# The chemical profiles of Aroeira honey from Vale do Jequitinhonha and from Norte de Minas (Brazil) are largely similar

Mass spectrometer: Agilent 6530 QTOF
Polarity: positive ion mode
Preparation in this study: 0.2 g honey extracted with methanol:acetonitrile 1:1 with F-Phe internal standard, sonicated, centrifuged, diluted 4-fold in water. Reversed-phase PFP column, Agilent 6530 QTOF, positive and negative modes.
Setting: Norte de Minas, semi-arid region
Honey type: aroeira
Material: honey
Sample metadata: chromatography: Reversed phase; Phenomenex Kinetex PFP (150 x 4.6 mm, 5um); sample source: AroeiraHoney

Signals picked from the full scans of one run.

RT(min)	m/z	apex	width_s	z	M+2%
11.93	116.974	1.0e3	10	-	-
11.93	381.078	9.9e2	7	-	-
11.94	331.105	1.9e3	9	-	-
11.94	391.283	1.5e3	20	-	-
11.94	165.055	1.1e3	6	-	-
11.94	249.107	4.5e3	5	-	-
11.94	455.178	2.9e3	6	-	-
11.94	348.083	2.0e3	19	-	-
11.94	308.137	1.8e3	5	-	-
11.94	279.155	1.5e3	22	-	-
11.94	339.132	1.4e3	8	-	-
11.94	223.128	1.2e3	3	-	-
11.94	477.165	1.1e3	4	-	-
11.94	406.246	1.1e3	7	-	-
11.94	163.072	1.1e3	6	-	-
11.94	119.082	1.0e3	6	-	-
11.95	396.177	1.7e3	7	-	-
11.95	334.153	1.4e3	8	-	-
11.95	271.115	1.0e3	3	-	-
11.96	265.141	2.8e3	6	-	-
11.96	130.062	2.1e3	6	-	-
11.96	367.102	1.6e3	3	-	-
11.96	158.056	1.3e3	8	-	-
11.96	427.139	1.2e3	6	-	-
11.96	143.059	1.2e3	12	-	-
11.96	215.124	1.1e3	8	-	-
11.97	220.110	3.5e3	5	-	-
11.97	405.244	3.0e3	10	-	-
11.97	449.788	2.1e3	28	1	-
11.97	133.082	1.6e3	5	-	-
11.97	251.160	1.4e3	6	-	-
11.97	150.088	1.3e3	4	-	-
11.97	239.124	1.2e3	6	-	-
11.97	307.105	1.1e3	4	-	-
11.97	239.086	1.1e3	5	-	-
11.97	243.117	1.0e3	8	-	-
11.98	149.054	3.2e3	7	-	-
11.98	176.983	2.4e3	4	-	-
11.98	397.137	2.2e3	5	-	-
11.98	119.083	1.9e3	25	-	-
11.98	120.078	1.8e3	10	-	-
11.98	221.114	1.7e3	6	-	-
11.98	247.128	1.6e3	9	-	-
11.98	373.078	1.1e3	3	-	-
11.98	227.124	1.1e3	9	-	-
11.99	257.115	3.7e3	4	-	-
11.99	125.093	2.2e3	12	-	-
11.99	267.113	2.2e3	3	-	-
11.99	148.034	2.1e3	4	-	-
11.99	109.075	1.4e3	5	-	-
11.99	349.107	1.3e3	4	-	-
11.99	309.202	1.0e3	4	-	-
11.99	121.026	3.5e3	7	-	-
11.99	159.081	1.9e3	48	-	-
11.99	241.942	1.8e3	8	-	-
11.99	362.174	1.2e3	7	-	-
11.99	104.105	1.0e3	14	-	-
12.00	158.151	3.8e3	36	-	-
12.00	313.122	3.3e3	5	-	-
12.00	450.242	2.7e3	5	2	-
12.00	428.160	1.8e3	5	-	-
12.00	241.085	1.7e3	6	-	-
12.00	299.113	1.5e3	8	-	-
12.00	111.090	1.3e3	7	-	-
12.00	150.126	1.2e3	6	-	-
12.00	393.141	1.1e3	2	-	-
12.00	289.126	1.0e3	6	-	-
12.00	167.031	9.8e2	7	-	-
12.01	367.063	3.9e3	27	-	-
12.01	369.060	1.9e3	14	-	-
12.01	273.131	1.5e3	4	-	-
12.01	153.088	1.4e3	10	-	-
12.01	200.104	1.2e3	4	-	-
12.01	120.904	1.0e3	5	-	-
12.02	240.940	2.7e3	74	-	-
12.02	353.242	2.3e3	7	-	-
12.02	445.792	2.1e3	5	-	-
12.02	393.298	1.8e3	3	-	-
12.02	273.166	1.4e3	6	-	-
12.02	170.153	1.3e3	8	-	-
12.02	399.093	1.1e3	6	-	-
12.02	163.070	1.1e3	6	-	-
12.02	319.112	1.0e3	9	-	-
12.02	153.132	1.0e3	12	-	-
12.03	158.188	2.2e3	4	-	-
12.03	123.115	1.3e3	9	-	-
12.03	369.149	1.1e3	3	-	-
12.04	195.099	9.8e2	5	-	-
12.06	143.959	3.8e3	5	-	-
12.06	184.986	2.3e3	6	-	-
12.06	101.966	2.0e3	5	-	-
12.06	356.132	1.6e3	8	-	-
12.06	239.130	1.1e3	5	-	-
12.06	253.142	1.1e3	5	-	-
12.06	221.077	1.0e3	4	-	-
12.07	131.930	3.0e3	4	-	-
12.07	113.964	2.5e3	7	-	-
12.07	136.931	2.1e3	4	-	-
12.07	241.946	1.7e3	5	-	-
12.07	126.967	1.3e3	9	-	-
12.07	367.128	1.1e3	6	-	-
12.08	111.010	2.9e3	6	-	-
12.08	139.963	1.8e3	5	-	-
12.08	198.148	1.6e3	6	-	-
12.08	140.963	1.6e3	6	-	-
12.08	145.955	1.3e3	4	-	-
12.08	137.060	1.1e3	5	-	-
12.09	100.957	1.6e3	5	-	-
12.09	244.943	1.2e3	5	-	-
12.09	123.099	1.1e3	5	-	-
12.09	161.061	1.1e3	4	-	-
12.10	171.102	2.9e3	5	-	-
12.10	158.155	2.2e3	5	-	-
12.10	205.086	2.1e3	5	-	-
12.10	102.129	1.9e3	5	-	-
12.10	127.037	1.9e3	6	-	-
12.10	160.075	1.8e3	7	-	-
12.10	285.114	1.6e3	5	-	-
12.10	325.107	1.5e3	5	-	-
12.10	145.050	1.5e3	5	-	-
12.10	104.071	1.2e3	5	-	-
12.10	117.111	1.1e3	7	-	-
12.10	207.101	1.1e3	3	-	-
12.10	103.076	9.8e2	5	-	-
12.10	223.132	1.4e3	6	-	-
12.10	315.157	1.3e3	3	-	-
12.10	135.082	1.0e3	3	-	-
12.11	242.945	4.1e3	6	-	-
12.11	302.146	3.1e3	4	-	-
12.11	185.043	3.0e3	6	-	-
12.11	138.089	2.0e3	6	-	-
12.11	159.085	1.9e3	5	-	-
12.11	267.120	1.8e3	5	-	-
12.11	112.007	1.8e3	5	-	-
12.11	223.095	1.6e3	3	-	-
12.11	143.002	1.5e3	5	-	-
12.11	115.959	1.4e3	6	-	-
12.11	137.134	1.3e3	4	-	-
12.11	273.134	1.2e3	3	-	-
12.11	233.077	1.2e3	3	-	-
12.11	118.087	1.2e3	5	-	-
12.11	269.134	1.1e3	2	-	-
12.11	253.107	1.1e3	4	-	-
12.11	212.098	1.1e3	5	-	-
12.11	173.078	1.1e3	5	-	-
12.11	239.089	1.1e3	9	-	-
12.11	109.102	9.8e2	3	-	-
12.12	347.086	2.8e3	5	-	-
12.12	335.140	2.4e3	5	-	-
12.12	375.200	2.4e3	4	-	-
12.12	379.203	1.5e3	5	-	-
12.12	148.113	1.5e3	6	-	-
12.12	108.080	1.3e3	5	-	-
